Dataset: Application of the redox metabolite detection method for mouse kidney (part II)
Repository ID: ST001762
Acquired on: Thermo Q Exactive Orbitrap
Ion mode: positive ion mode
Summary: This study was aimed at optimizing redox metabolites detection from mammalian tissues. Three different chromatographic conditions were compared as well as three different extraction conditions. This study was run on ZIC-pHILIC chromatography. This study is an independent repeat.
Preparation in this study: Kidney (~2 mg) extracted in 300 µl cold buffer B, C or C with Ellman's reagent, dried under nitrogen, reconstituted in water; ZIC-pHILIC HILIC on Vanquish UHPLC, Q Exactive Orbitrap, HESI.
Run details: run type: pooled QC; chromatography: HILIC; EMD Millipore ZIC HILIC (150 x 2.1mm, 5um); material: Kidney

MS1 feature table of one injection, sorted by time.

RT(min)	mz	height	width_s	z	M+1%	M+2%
7.08	394.353	4.0e4	13	-	-	-
7.11	494.090	1.8e5	24	-	-	-
7.11	176.092	1.5e5	21	-	-	-
7.11	216.123	9.8e4	43	-	-	-
7.11	126.055	5.3e4	36	-	-	-
7.11	222.043	4.0e4	9	-	-	-
7.11	221.074	3.7e4	37	-	-	-
7.11	213.185	3.5e4	27	-	-	-
7.13	217.155	1.2e5	19	-	-	-
7.16	350.977	2.8e5	22	-	-	-
7.16	472.018	1.1e5	25	-	-	-
7.16	147.076	6.5e4	24	-	-	-
7.16	310.176	5.4e4	27	-	-	-
7.16	566.111	5.4e4	7	-	-	-
7.16	514.978	5.2e4	21	-	-	-
7.16	121.069	4.7e4	21	-	-	-
7.16	506.054	3.5e4	13	-	-	-
7.16	202.144	3.5e4	15	-	-	-
7.18	492.996	1.9e5	24	-	-	-
7.18	288.203	1.4e5	25	-	-	-
7.18	486.989	8.9e4	24	-	-	-
7.18	332.170	6.7e4	18	-	-	-
7.18	277.180	5.0e4	58	-	-	-
7.18	336.311	4.7e4	13	-	-	-
7.18	277.089	4.5e4	9	-	-	-
7.18	231.159	4.3e4	15	-	-	-
7.21	74.098	4.6e4	27	-	-	-
7.21	173.154	4.5e4	81	-	-	-
7.21	285.058	3.5e4	15	-	-	-
7.21	100.039	3.5e4	15	-	-	-
7.21	147.047	3.3e4	10	-	-	-
7.23	808.148	2.5e5	19	-	-	-
7.23	227.114	1.3e5	19	-	-	-
7.23	187.108	6.5e4	18	-	-	-
7.23	473.009	5.3e4	18	-	-	-
7.23	87.351	4.1e4	7	-	-	-
7.23	205.101	3.6e4	7	-	-	-
7.26	322.055	3.0e5	22	-	-	-
7.26	348.070	2.1e5	18	-	-	-
7.26	266.076	1.2e5	16	-	-	-
7.26	257.124	1.0e5	21	-	-	-
7.26	830.129	8.1e4	16	-	-	-
7.26	308.134	6.5e4	19	-	-	-
7.26	189.073	5.3e4	10	-	-	-
7.26	256.049	5.2e4	19	-	-	-
7.26	260.197	4.7e4	19	-	-	-
7.28	439.102	2.6e5	16	1	24	-
7.28	263.076	1.7e5	24	-	-	-
7.28	416.147	1.2e5	16	-	-	-
7.28	314.161	7.8e4	19	-	-	-
7.28	177.055	6.0e4	90	-	-	-
7.28	170.118	5.0e4	63	-	-	-
7.28	100.024	4.0e4	31	-	-	-
7.28	164.128	4.0e4	19	-	-	-
7.28	169.086	4.0e4	18	-	-	-
7.31	230.027	2.3e5	25	-	-	-
7.31	234.043	1.9e5	66	-	-	-
7.31	190.035	1.8e5	27	-	-	-
7.31	253.103	1.7e5	22	-	-	-
7.31	457.112	1.4e5	16	-	-	-
7.31	809.150	7.9e4	18	-	-	-
7.31	303.082	7.9e4	15	-	-	-
7.31	280.162	6.8e4	102	-	-	-
7.31	246.001	5.9e4	19	-	-	-
7.31	254.175	4.2e4	21	-	-	-
7.31	142.086	3.6e4	18	-	-	-
7.33	225.072	3.9e5	25	-	-	-
7.33	885.136	2.7e5	18	1	35	19
7.33	208.045	2.1e5	27	-	-	-
7.33	251.070	2.1e5	73	-	-	-
7.33	150.998	6.5e4	18	-	-	-
7.33	270.217	6.4e4	87	-	-	-
7.33	907.116	6.1e4	12	-	-	-
7.33	146.118	5.6e4	12	-	-	-
7.33	256.175	3.4e4	13	-	-	-
7.36	240.109	2.1e5	21	-	-	-
7.36	116.066	1.4e5	12	-	-	-
7.36	242.125	5.9e4	16	-	-	-
7.36	273.108	5.9e4	25	-	-	-
7.36	176.128	4.8e4	9	-	-	-
7.36	195.088	3.8e4	12	-	-	-
7.36	806.568	3.8e4	9	-	-	-
7.38	192.123	3.0e5	18	-	-	-
7.38	206.045	2.5e5	19	-	-	-
7.38	116.074	1.1e5	18	-	-	-
7.38	144.029	6.3e4	18	-	-	-
7.38	326.132	5.0e4	10	-	-	-
7.38	444.332	4.9e4	15	-	-	-
7.38	308.091	4.9e4	18	-	-	-
7.38	294.206	3.8e4	21	-	-	-
7.41	304.150	1.3e5	22	-	-	-
7.41	121.081	9.3e4	16	-	-	-
7.41	600.047	7.5e4	10	-	-	-
7.41	159.065	5.9e4	18	-	-	-
7.41	417.041	4.1e4	19	-	-	-
7.41	159.100	4.1e4	25	-	-	-
7.43	90.091	1.5e5	30	-	-	-
7.43	225.087	9.1e4	19	-	-	-
7.43	178.119	8.5e4	16	-	-	-
7.43	75.076	7.1e4	13	-	-	-
